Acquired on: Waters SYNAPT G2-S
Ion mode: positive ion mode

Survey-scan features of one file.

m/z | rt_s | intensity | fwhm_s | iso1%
937.496 | 410 | 1.3e3 | 3 | -
1169.823 | 410 | 7.1e2 | 10 | -
1100.724 | 411 | 5.7e3 | 8 | -
158.003 | 411 | 9.0e2 | 62 | -
1040.519 | 411 | 5.9e2 | 9 | -
1036.564 | 412 | 6.6e2 | 12 | -
113.964 | 412 | 4.5e2 | 19 | -
1170.147 | 413 | 7.0e2 | 9 | -
985.589 | 413 | 4.1e2 | 5 | -
219.138 | 414 | 1.6e3 | 5 | -
936.502 | 415 | 5.8e2 | 8 | -
357.167 | 415 | 5.8e2 | 11 | -
1040.625 | 415 | 5.0e2 | 9 | -
1097.718 | 416 | 6.9e2 | 8 | -
1169.959 | 416 | 5.0e2 | 7 | -
1169.461 | 417 | 7.4e2 | 7 | -
1100.658 | 417 | 6.0e2 | 6 | -
1040.179 | 419 | 7.5e2 | 8 | -
1169.651 | 420 | 5.2e2 | 13 | -
221.152 | 421 | 3.0e3 | 4 | -
342.264 | 421 | 8.5e2 | 11 | -
309.208 | 421 | 8.1e2 | 10 | -
1101.479 | 421 | 7.0e2 | 11 | -
104.009 | 421 | 6.7e2 | 16 | -
1181.895 | 423 | 7.0e2 | 11 | -
146.031 | 423 | 4.3e2 | 6 | -
1069.558 | 425 | 2.6e3 | 4 | 75
279.160 | 425 | 5.6e2 | 5 | -
106.992 | 425 | 4.8e2 | 16 | -
308.207 | 426 | 9.6e2 | 33 | -
100.958 | 428 | 4.2e2 | 5 | -
376.260 | 433 | 8.5e3 | 4 | 25
263.164 | 433 | 4.7e2 | 8 | -
200.238 | 434 | 5.8e2 | 4 | -
423.234 | 435 | 5.0e2 | 9 | -
102.013 | 437 | 8.0e2 | 21 | -
616.463 | 437 | 4.3e2 | 6 | -
228.269 | 439 | 1.0e3 | 3 | -
225.184 | 439 | 5.5e2 | 4 | -
357.207 | 440 | 2.5e3 | 4 | -
